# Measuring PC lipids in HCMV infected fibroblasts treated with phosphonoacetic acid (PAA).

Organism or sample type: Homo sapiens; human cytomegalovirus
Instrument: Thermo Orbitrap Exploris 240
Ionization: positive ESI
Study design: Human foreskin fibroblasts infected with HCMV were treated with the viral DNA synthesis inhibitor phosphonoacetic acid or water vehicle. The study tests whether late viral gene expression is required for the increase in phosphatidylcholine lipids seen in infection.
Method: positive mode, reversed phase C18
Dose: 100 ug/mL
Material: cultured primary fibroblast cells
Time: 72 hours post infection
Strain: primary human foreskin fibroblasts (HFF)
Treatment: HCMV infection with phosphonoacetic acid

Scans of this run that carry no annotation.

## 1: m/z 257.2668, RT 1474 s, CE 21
moz <- c(112.0491, 203.0856, 206.0972, 247.9029, 257.2671)
ab <- c(7, 45, 7, 7, 100)

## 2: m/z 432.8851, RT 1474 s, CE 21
moz <- c(98.9840, 120.0536, 272.8728, 312.3513, 338.9941, 340.1305, 346.1930, 432.8846)
ab <- c(100, 39, 41, 45, 47, 50, 45, 81)

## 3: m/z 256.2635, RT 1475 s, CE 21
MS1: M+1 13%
moz <- c(194.0096, 250.2775, 256.2635)
ab <- c(10, 1, 100)

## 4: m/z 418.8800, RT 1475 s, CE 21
moz <- c(71.0856, 105.1088, 108.8765, 145.8808, 203.0853, 296.7666, 313.8896, 361.6658, 418.8797)
ab <- c(17, 17, 14, 16, 100, 20, 15, 15, 32)

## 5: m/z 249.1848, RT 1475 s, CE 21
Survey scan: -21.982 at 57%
moz <- c(61.8675, 68.4774, 185.5207, 203.0852, 249.1832)
ab <- c(18, 20, 17, 99, 100)

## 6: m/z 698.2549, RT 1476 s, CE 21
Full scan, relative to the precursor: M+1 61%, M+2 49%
moz <- c(125.1621, 203.0853, 221.0845, 225.0431, 239.0950, 295.1031, 299.0612, 353.1619, 369.1215, 698.2521)
ab <- c(16, 77, 34, 21, 32, 38, 20, 18, 20, 100)

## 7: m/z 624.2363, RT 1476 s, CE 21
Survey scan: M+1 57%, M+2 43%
moz <- c(66.0477, 203.0850, 220.1131, 266.2577, 295.1025, 303.3472, 452.8299, 519.0954, 565.0413, 624.2352)
ab <- c(15, 100, 22, 21, 34, 19, 24, 20, 17, 70)

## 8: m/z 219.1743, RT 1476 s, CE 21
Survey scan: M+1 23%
moz <- c(49.0605, 121.0723, 203.0850, 219.1744)
ab <- c(5, 6, 32, 100)

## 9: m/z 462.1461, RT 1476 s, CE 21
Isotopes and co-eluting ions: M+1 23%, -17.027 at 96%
moz <- c(53.8960, 80.0685, 166.0372, 220.1165, 368.8929)
ab <- c(71, 74, 87, 90, 100)

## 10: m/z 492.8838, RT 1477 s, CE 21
moz <- c(73.1026, 102.1277, 158.9641, 179.0852, 252.1603, 382.4363, 442.8009, 473.9777, 492.8837)
ab <- c(20, 100, 49, 19, 18, 18, 18, 17, 36)

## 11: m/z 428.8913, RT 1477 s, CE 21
moz <- c(98.9842, 273.0464, 341.0170, 342.2478, 359.0289, 379.7822)
ab <- c(58, 33, 44, 34, 100, 31)

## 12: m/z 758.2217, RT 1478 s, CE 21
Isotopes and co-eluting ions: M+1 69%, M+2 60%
moz <- c(149.0450, 221.0840, 281.0508, 299.0616, 355.0699, 359.0287, 415.0369, 429.0882, 503.1066, 758.2215)
ab <- c(8, 8, 13, 26, 13, 13, 12, 10, 10, 100)

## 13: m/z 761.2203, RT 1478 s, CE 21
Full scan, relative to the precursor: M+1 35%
moz <- c(86.9778, 155.1687, 184.0736, 319.7529, 348.7788, 353.8232, 412.7542, 761.2206)
ab <- c(7, 8, 22, 8, 7, 7, 7, 100)

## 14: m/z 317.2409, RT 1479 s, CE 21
moz <- c(51.9858, 60.0070, 102.1276, 203.0851, 298.1530)
ab <- c(13, 14, 53, 100, 15)

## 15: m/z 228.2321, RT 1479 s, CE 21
moz <- c(136.1681, 148.9178, 228.2323)
ab <- c(6, 7, 100)

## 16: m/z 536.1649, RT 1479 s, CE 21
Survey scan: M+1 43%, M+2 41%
moz <- c(65.9518, 84.1096, 281.0515, 299.0626, 415.0379, 464.5121, 536.1652)
ab <- c(22, 20, 21, 26, 27, 19, 100)

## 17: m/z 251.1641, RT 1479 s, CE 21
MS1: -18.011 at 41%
moz <- c(53.9493, 61.9970, 68.9685, 111.0504, 184.9853, 203.0850, 223.0757, 234.9567, 251.1639)
ab <- c(16, 16, 17, 14, 14, 100, 25, 15, 98)

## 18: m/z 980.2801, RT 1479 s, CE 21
moz <- c(252.7726, 310.2528, 655.4485, 697.8721, 980.2820)
ab <- c(80, 76, 80, 89, 100)

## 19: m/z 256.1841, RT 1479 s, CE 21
moz <- c(52.9523, 56.0050, 71.9591, 78.9006, 102.9860, 147.0157, 194.0092, 256.1840)
ab <- c(2, 1, 2, 1, 2, 1, 14, 100)

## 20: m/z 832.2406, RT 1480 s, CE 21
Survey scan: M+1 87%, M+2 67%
moz <- c(203.0853, 221.0848, 225.0439, 281.0515, 299.0629, 355.0700, 359.0303, 384.8247, 415.0378, 832.2404)
ab <- c(26, 13, 5, 14, 11, 46, 5, 5, 6, 100)

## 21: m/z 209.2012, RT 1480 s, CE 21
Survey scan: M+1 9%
moz <- c(56.9754, 149.0234, 209.2012)
ab <- c(2, 2, 100)

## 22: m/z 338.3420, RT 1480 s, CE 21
moz <- c(107.9361, 141.0190, 267.2171, 289.8312, 338.3413)
ab <- c(14, 12, 15, 16, 100)

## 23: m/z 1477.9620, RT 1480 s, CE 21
moz <- c(170.8151, 193.9565, 269.0526, 314.9595, 321.7225, 981.9151)
ab <- c(89, 84, 98, 81, 79, 100)

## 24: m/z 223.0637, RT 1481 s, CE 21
moz <- c(53.9664, 149.0233, 202.0779, 203.0846, 223.0631)
ab <- c(12, 35, 92, 18, 100)

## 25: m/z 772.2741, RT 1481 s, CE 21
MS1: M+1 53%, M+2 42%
moz <- c(96.9774, 202.0777, 203.0843, 220.2687, 234.8466, 360.0001, 370.1228)
ab <- c(16, 100, 16, 16, 18, 15, 20)

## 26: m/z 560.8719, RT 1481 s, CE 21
moz <- c(121.1367, 158.9641, 200.9708, 202.0778, 203.0845, 210.1175, 216.2133, 474.2865, 479.1744)
ab <- c(19, 24, 18, 100, 23, 24, 20, 19, 21)

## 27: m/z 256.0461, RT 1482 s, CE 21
moz <- c(55.9165, 70.9167, 97.9837, 108.9462, 148.1277, 153.1763, 194.0094, 202.0776, 251.1323, 256.0459)
ab <- c(7, 6, 6, 6, 6, 6, 57, 42, 6, 100)

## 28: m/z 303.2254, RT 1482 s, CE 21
moz <- c(102.1280, 148.1707, 176.8565, 202.0779, 203.0839)
ab <- c(51, 18, 18, 100, 22)

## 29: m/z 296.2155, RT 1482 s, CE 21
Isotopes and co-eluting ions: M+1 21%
moz <- c(90.9767, 125.1073, 202.0777, 207.1855, 296.2154)
ab <- c(10, 21, 40, 51, 100)

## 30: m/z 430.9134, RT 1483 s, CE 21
moz <- c(81.9474, 98.9841, 137.0511, 158.9640, 192.8628, 202.0778, 364.4240, 393.8846)
ab <- c(16, 15, 14, 24, 15, 100, 14, 18)

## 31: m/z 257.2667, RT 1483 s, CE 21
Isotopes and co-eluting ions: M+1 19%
moz <- c(58.0864, 98.8690, 134.0552, 174.8168, 176.0937, 202.0775, 257.2668)
ab <- c(7, 7, 6, 7, 7, 42, 100)

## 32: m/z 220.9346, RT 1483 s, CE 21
moz <- c(90.9768, 153.8358, 202.0777, 203.0850)
ab <- c(51, 17, 100, 17)

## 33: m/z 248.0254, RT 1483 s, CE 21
moz <- c(78.0181, 102.9432, 193.9862, 202.0780, 248.0253)
ab <- c(16, 15, 15, 100, 95)

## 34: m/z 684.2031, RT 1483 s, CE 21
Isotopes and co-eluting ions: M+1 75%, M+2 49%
moz <- c(73.0468, 203.0854, 221.0840, 225.0427, 239.0946, 341.0173, 355.0706, 359.0286, 429.0881, 684.2025)
ab <- c(9, 36, 6, 7, 8, 6, 29, 36, 41, 100)

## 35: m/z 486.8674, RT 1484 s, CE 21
moz <- c(123.1628, 195.2263, 203.0852, 262.7144, 430.4342)
ab <- c(10, 10, 100, 13, 10)

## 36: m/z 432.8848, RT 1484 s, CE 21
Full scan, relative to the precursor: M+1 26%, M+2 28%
moz <- c(50.2252, 127.1797, 310.4502)
ab <- c(100, 91, 87)

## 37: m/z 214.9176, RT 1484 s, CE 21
moz <- c(67.9848, 69.9563, 70.0353, 74.0965, 112.1515, 154.1590, 214.9176)
ab <- c(64, 56, 60, 81, 77, 100, 76)

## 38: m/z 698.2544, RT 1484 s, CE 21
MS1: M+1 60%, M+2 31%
moz <- c(110.0336, 149.0450, 173.1320, 221.0850, 225.0419, 239.0952, 257.2047, 295.1028, 369.1207, 698.2548)
ab <- c(21, 21, 19, 54, 22, 43, 25, 53, 38, 100)

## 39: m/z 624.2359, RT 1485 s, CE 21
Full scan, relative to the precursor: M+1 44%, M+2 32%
moz <- c(221.0853, 225.0427, 239.0955, 295.1023, 399.3758, 499.8363, 624.2357)
ab <- c(69, 41, 65, 59, 31, 33, 100)

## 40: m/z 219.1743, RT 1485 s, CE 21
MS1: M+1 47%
moz <- c(117.9280, 123.0354, 137.9195, 204.1439, 205.9899, 215.1441, 219.1742)
ab <- c(6, 7, 6, 7, 8, 7, 100)

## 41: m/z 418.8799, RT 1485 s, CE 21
moz <- c(69.0341, 85.1012, 149.0014, 149.0238, 206.9613, 221.9197, 379.2753, 382.2373)
ab <- c(90, 85, 77, 100, 70, 79, 75, 79)

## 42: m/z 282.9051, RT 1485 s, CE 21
moz <- c(110.0801, 142.9663, 229.8142, 240.0558)
ab <- c(100, 76, 80, 83)

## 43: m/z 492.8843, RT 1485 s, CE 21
moz <- c(58.0112, 75.1032, 100.0721, 102.1276, 158.9638, 356.9080, 492.8861)
ab <- c(16, 19, 20, 100, 55, 22, 28)

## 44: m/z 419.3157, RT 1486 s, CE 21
moz <- c(214.1955, 271.7526, 279.9763, 305.7296, 323.2507)
ab <- c(88, 82, 76, 93, 100)

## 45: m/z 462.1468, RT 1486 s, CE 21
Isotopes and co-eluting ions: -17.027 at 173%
moz <- c(68.9953, 69.9416, 81.8909, 103.1387, 288.2377, 302.3778, 394.4125, 399.7488, 453.1620)
ab <- c(81, 74, 78, 98, 100, 100, 99, 80, 89)

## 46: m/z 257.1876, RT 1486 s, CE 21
moz <- c(62.9571, 106.0193, 170.0684, 195.0126, 204.2588, 224.8391, 257.1879)
ab <- c(9, 10, 9, 15, 9, 9, 100)

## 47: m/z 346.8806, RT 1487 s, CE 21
moz <- c(51.8975, 80.9479, 90.0354, 147.1183)
ab <- c(39, 100, 38, 56)

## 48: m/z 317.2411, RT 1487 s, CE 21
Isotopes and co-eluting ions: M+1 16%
moz <- c(75.0680, 86.0453, 102.1276, 113.8826, 148.8688, 225.7879)
ab <- c(39, 43, 100, 43, 45, 48)

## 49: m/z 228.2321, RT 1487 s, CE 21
moz <- c(118.1328, 142.1325, 166.8309, 228.2322)
ab <- c(5, 5, 5, 100)

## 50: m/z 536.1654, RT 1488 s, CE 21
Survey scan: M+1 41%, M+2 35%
moz <- c(75.0649, 281.0511, 295.8877, 299.0607, 370.2936, 415.0384, 479.8158, 532.1887, 536.1647)
ab <- c(46, 73, 43, 42, 49, 57, 43, 45, 100)

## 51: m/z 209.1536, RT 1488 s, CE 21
moz <- c(61.9200, 149.0232, 209.1534)
ab <- c(16, 26, 100)

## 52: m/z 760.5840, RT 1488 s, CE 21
moz <- c(149.0451, 184.0735, 203.0854, 281.0501, 299.0619, 300.0625, 355.0708, 361.0262, 505.1064, 760.5850)
ab <- c(33, 35, 100, 28, 71, 43, 25, 32, 25, 100)

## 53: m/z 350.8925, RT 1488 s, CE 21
moz <- c(63.0082, 74.0725, 90.9765, 258.7682)
ab <- c(88, 89, 100, 76)

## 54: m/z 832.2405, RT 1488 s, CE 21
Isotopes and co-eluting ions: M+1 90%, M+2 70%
moz <- c(149.0451, 239.0945, 281.0516, 285.0087, 299.0625, 355.0699, 359.0280, 415.0371, 429.0886, 832.2406)
ab <- c(7, 14, 10, 9, 25, 69, 14, 7, 7, 100)

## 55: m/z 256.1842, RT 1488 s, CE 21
moz <- c(55.9095, 95.0985, 121.0247, 176.8232, 194.0089, 203.0856, 256.1841)
ab <- c(1, 2, 2, 2, 10, 11, 100)

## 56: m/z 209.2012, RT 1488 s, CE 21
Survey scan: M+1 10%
moz <- c(46.9510, 47.0765, 58.0087, 67.0681, 149.0225, 191.1065, 209.2012)
ab <- c(2, 2, 2, 2, 2, 3, 100)

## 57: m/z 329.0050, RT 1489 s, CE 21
moz <- c(50.5894, 59.1601, 119.3240, 131.5265, 134.0722, 160.4221, 168.7659)
ab <- c(89, 94, 100, 91, 92, 91, 91)

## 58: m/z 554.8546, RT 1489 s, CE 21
moz <- c(83.9791, 203.0856, 266.8022, 480.9195, 485.4239, 496.8381)
ab <- c(19, 100, 16, 19, 15, 16)

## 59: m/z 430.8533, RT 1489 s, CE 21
moz <- c(54.0085, 75.0276, 98.9841, 158.9642, 243.1945, 288.7105, 294.8773, 341.3844, 361.0244, 369.3513)
ab <- c(31, 38, 48, 100, 31, 35, 41, 37, 43, 38)

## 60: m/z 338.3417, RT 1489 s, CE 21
moz <- c(79.9096, 80.0546, 101.9211, 114.1258, 338.3413)
ab <- c(16, 16, 17, 16, 100)

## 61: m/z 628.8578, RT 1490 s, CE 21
moz <- c(151.0691, 153.0778, 158.9641, 203.0852, 260.7195, 321.9135)
ab <- c(15, 15, 21, 100, 18, 17)

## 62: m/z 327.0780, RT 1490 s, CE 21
moz <- c(52.0667, 87.9248, 140.0427, 156.1223, 191.1633, 200.9276, 201.2073, 230.8945, 327.0783)
ab <- c(43, 33, 34, 39, 36, 36, 32, 34, 100)

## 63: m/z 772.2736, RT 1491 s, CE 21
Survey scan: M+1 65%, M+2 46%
moz <- c(114.8703, 162.1045, 162.8654, 181.0523, 208.1402, 221.0845, 286.2397, 335.0408, 769.4300, 772.2706)
ab <- c(73, 94, 69, 73, 91, 91, 71, 81, 77, 100)

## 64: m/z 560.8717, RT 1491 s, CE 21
moz <- c(70.9496, 108.1336, 158.9637, 203.0856, 236.1203, 279.9204, 294.2473, 424.8976, 430.2636, 520.0535)
ab <- c(15, 14, 20, 100, 15, 14, 15, 20, 15, 14)

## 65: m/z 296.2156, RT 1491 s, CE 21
moz <- c(90.9766, 125.1073, 148.9263, 174.1514, 207.1858, 241.0579, 296.2155)
ab <- c(18, 20, 5, 5, 44, 5, 100)

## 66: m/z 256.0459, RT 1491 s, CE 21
moz <- c(88.0720, 118.0337, 157.0202, 194.0092, 256.0457)
ab <- c(7, 7, 8, 66, 100)

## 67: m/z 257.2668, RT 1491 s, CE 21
moz <- c(51.9738, 66.9463, 83.8935, 101.9262, 152.8549, 220.0614, 225.7433, 257.2669)
ab <- c(8, 8, 8, 7, 8, 8, 8, 100)

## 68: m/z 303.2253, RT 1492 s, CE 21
moz <- c(54.1673, 59.4213, 88.6439, 102.1278, 108.7657, 128.6847, 130.8557, 134.3935, 227.8711, 241.7043)
ab <- c(42, 45, 37, 100, 36, 35, 40, 35, 36, 40)

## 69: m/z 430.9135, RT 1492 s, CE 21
moz <- c(98.9842, 99.0853, 104.0069, 158.9641, 190.0347, 305.3360, 335.8386)
ab <- c(100, 49, 50, 97, 47, 54, 49)

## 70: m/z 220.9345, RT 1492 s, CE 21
moz <- c(90.9766, 104.9174, 109.1027, 165.0551)
ab <- c(100, 30, 27, 32)

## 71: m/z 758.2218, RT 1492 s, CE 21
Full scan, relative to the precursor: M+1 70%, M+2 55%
moz <- c(149.0450, 239.0954, 281.0515, 299.0616, 355.0697, 359.0291, 415.0361, 429.0884, 503.1089, 758.2214)
ab <- c(7, 6, 10, 34, 14, 15, 15, 12, 11, 100)

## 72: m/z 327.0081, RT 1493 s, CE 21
moz <- c(87.8909, 93.1263, 98.9842, 203.0852, 235.1621, 260.8157, 302.9960)
ab <- c(16, 16, 15, 100, 15, 15, 16)

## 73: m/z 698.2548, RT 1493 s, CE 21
moz <- c(203.0849, 221.0846, 225.0429, 239.0947, 295.1037, 369.1223, 456.5514, 468.4050, 619.4001, 698.2551)
ab <- c(95, 34, 25, 34, 36, 35, 16, 17, 15, 100)

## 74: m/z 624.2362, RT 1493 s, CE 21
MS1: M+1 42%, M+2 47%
moz <- c(119.0627, 202.0775, 203.0840, 221.0842, 239.0950, 295.1040, 530.0639, 547.4317, 607.2067, 624.2352)
ab <- c(17, 100, 22, 31, 34, 33, 17, 18, 20, 58)

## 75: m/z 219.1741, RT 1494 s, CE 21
moz <- c(77.9046, 96.9590, 124.8969, 202.0774, 203.0838, 219.1742)
ab <- c(6, 6, 7, 42, 6, 100)

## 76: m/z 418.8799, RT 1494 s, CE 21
moz <- c(50.0006, 150.9632, 163.8418, 202.0777, 231.1586, 285.9012, 302.0663, 306.8963, 323.3025)
ab <- c(18, 17, 20, 100, 16, 19, 17, 16, 18)

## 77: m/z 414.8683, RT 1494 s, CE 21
moz <- c(80.9479, 100.9870, 154.8359, 202.0775, 282.3403)
ab <- c(34, 14, 14, 100, 17)

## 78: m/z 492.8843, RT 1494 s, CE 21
moz <- c(102.1278, 158.9642, 202.0774, 245.0215, 312.6793, 335.9838, 405.2083, 408.4471, 409.3983, 492.8828)
ab <- c(91, 45, 100, 18, 16, 17, 17, 17, 16, 54)

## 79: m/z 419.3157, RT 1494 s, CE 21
moz <- c(56.9590, 63.9351, 117.8850, 149.0233, 158.9646, 202.0775, 203.0823, 294.8863, 367.0051, 377.8192)
ab <- c(16, 14, 16, 20, 15, 100, 19, 16, 15, 15)

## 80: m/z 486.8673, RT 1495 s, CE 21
moz <- c(199.1712, 202.0776, 227.2349, 392.8758, 406.8578, 486.8680)
ab <- c(13, 100, 17, 16, 16, 25)

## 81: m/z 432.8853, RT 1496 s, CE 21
moz <- c(86.0497, 98.9843, 201.9785, 202.0779, 203.0829, 366.9245, 424.7451)
ab <- c(15, 33, 18, 100, 18, 20, 22)

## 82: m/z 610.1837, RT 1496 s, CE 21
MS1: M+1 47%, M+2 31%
moz <- c(73.0469, 75.9648, 90.8860, 105.8460, 221.0830, 281.0516, 282.2039, 285.0081, 355.0698, 610.1838)
ab <- c(8, 8, 9, 9, 9, 10, 8, 9, 91, 100)

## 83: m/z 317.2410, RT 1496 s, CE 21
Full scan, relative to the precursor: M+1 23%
moz <- c(57.9728, 61.9919, 102.1277, 120.1278, 184.7891, 203.0858, 265.8116)
ab <- c(12, 16, 22, 15, 13, 100, 14)

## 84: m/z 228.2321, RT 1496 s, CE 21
moz <- c(54.8887, 55.2809, 58.2750, 58.6714, 60.4273, 102.3289, 145.7760, 147.8078, 172.4202, 228.2321)
ab <- c(6, 6, 6, 6, 6, 6, 6, 6, 6, 100)

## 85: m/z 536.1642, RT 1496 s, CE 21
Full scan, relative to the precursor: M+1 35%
moz <- c(242.1195, 272.0857, 281.0509, 299.0623, 357.3008, 360.1466, 504.9952, 536.1654)
ab <- c(30, 28, 31, 51, 31, 27, 27, 100)

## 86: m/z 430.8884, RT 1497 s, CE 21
moz <- c(56.0695, 98.9841, 129.8318, 158.9643, 203.0854, 208.9540, 210.9512)
ab <- c(13, 27, 14, 28, 100, 13, 14)

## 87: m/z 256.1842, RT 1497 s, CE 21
moz <- c(81.0140, 82.9506, 173.9595, 194.0092, 256.1841)
ab <- c(2, 1, 1, 14, 100)

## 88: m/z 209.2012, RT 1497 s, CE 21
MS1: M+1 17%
moz <- c(61.9722, 82.1006, 123.9534, 149.0234, 202.0898, 209.2011)
ab <- c(2, 2, 2, 3, 5, 100)

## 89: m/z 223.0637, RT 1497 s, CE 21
moz <- c(116.9021, 147.9322, 149.0230, 170.0113, 175.1727, 202.0898, 223.0635)
ab <- c(12, 14, 21, 12, 13, 28, 100)

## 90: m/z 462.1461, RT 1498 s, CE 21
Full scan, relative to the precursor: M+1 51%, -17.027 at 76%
moz <- c(70.0002, 85.0284, 91.0779, 165.9785, 188.9355, 204.2060, 326.3450)
ab <- c(96, 100, 91, 96, 96, 89, 98)

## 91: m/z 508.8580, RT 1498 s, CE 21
moz <- c(134.9865, 195.8242, 220.2589, 402.1795, 473.2451)
ab <- c(86, 83, 84, 100, 92)

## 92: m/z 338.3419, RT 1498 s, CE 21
moz <- c(55.9320, 72.0827, 75.8799, 165.1639, 181.9800, 193.8924, 246.3095, 338.3423)
ab <- c(15, 15, 16, 16, 17, 15, 15, 100)

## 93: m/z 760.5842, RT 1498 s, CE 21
moz <- c(149.0452, 184.0733, 281.0508, 299.0624, 300.0632, 359.0287, 361.0263, 431.0876, 505.1039, 760.5856)
ab <- c(20, 19, 24, 41, 22, 26, 16, 20, 22, 100)

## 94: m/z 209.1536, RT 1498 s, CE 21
moz <- c(77.8927, 85.0135, 86.9812, 121.9775, 149.0231, 201.0697, 203.0853, 209.1538)
ab <- c(13, 14, 15, 13, 18, 12, 100, 77)

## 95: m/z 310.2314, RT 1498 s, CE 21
moz <- c(55.0499, 102.0050, 115.1292, 125.1073, 127.1369, 203.0852, 207.1856, 209.8585, 303.0733, 310.2307)
ab <- c(15, 15, 17, 26, 16, 82, 52, 15, 19, 100)

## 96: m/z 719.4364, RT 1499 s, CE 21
moz <- c(95.0075, 101.9045, 135.9326, 448.2992)
ab <- c(85, 89, 100, 96)

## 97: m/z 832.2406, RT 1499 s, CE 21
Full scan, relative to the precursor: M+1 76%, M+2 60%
moz <- c(149.0444, 221.0843, 239.0948, 281.0513, 299.0623, 318.1084, 355.0706, 359.0287, 415.0373, 832.2402)
ab <- c(9, 10, 12, 10, 18, 5, 57, 9, 7, 100)

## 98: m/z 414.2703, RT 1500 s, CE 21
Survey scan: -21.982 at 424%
moz <- c(69.9144, 78.9643, 80.9480, 119.9238, 203.0856, 209.1871, 224.7762, 244.1611, 297.9683, 414.2695)
ab <- c(13, 12, 13, 11, 64, 11, 10, 10, 11, 100)

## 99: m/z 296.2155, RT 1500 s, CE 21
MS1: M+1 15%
moz <- c(56.0423, 57.9860, 90.9766, 119.9850, 121.9594, 125.1075, 203.0851, 207.1855, 247.9252, 296.2152)
ab <- c(5, 5, 14, 6, 5, 21, 43, 34, 5, 100)

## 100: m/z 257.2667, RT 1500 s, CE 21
moz <- c(195.0126, 257.2667)
ab <- c(14, 100)
